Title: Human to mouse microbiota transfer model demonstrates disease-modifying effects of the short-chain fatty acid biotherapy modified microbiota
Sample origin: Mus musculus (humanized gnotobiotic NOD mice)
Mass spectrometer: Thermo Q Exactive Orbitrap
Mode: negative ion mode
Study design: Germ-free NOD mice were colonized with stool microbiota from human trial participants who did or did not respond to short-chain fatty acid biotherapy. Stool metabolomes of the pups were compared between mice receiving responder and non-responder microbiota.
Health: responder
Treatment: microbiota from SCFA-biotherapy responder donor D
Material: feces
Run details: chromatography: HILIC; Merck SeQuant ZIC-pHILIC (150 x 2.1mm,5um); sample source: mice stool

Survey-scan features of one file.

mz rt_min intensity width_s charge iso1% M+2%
211.0282 12.11 1.6e6 15 - - -
119.0481 12.11 4.8e5 16 - - -
233.0279 12.11 3.6e5 24 - - -
323.0837 12.13 2.2e6 16 1 13 -
239.1034 12.13 1.4e6 21 - - -
361.1259 12.13 1.4e6 40 - - -
372.1506 12.13 5.0e5 13 - - -
149.0654 12.13 4.7e5 11 - - -
157.0254 12.13 3.0e5 27 - - -
255.1349 12.14 2.2e6 16 - - -
316.1155 12.14 1.8e6 29 - - -
149.0331 12.14 7.1e5 21 - - -
237.0878 12.14 2.9e5 21 - - -
231.0873 12.16 1.2e6 75 - - -
345.0661 12.16 4.7e5 15 - - -
277.1163 12.16 4.4e5 11 - - -
131.0348 12.17 8.3e5 23 - - -
157.0618 12.17 7.4e5 20 - - -
267.0529 12.17 5.5e5 17 - - -
299.0993 12.17 4.8e5 12 - - -
208.0726 12.17 3.5e5 30 - - -
413.5815 12.17 3.3e5 25 - - -
237.0405 12.17 3.2e5 25 - - -
473.1502 12.17 2.9e5 24 - - -
384.0268 12.17 2.8e5 18 - - -
338.0955 12.17 2.8e5 15 - - -
372.0256 12.19 1.5e6 15 - - -
190.0544 12.19 1.2e6 19 - - -
240.0990 12.19 5.3e5 38 - - -
362.1291 12.19 2.9e5 19 - - -
403.1450 12.19 2.8e5 22 - - -
347.0964 12.19 2.7e5 16 - - -
381.0278 12.20 1.7e6 20 - - -
145.9835 12.20 4.5e5 97 - - -
386.0950 12.20 4.3e5 25 - - -
149.0215 12.20 4.0e5 12 - - -
328.1163 12.20 3.1e5 27 - - -
280.0816 12.20 3.1e5 43 - - -
245.0494 12.20 2.9e5 10 - - -
171.0274 12.22 1.3e6 18 - - -
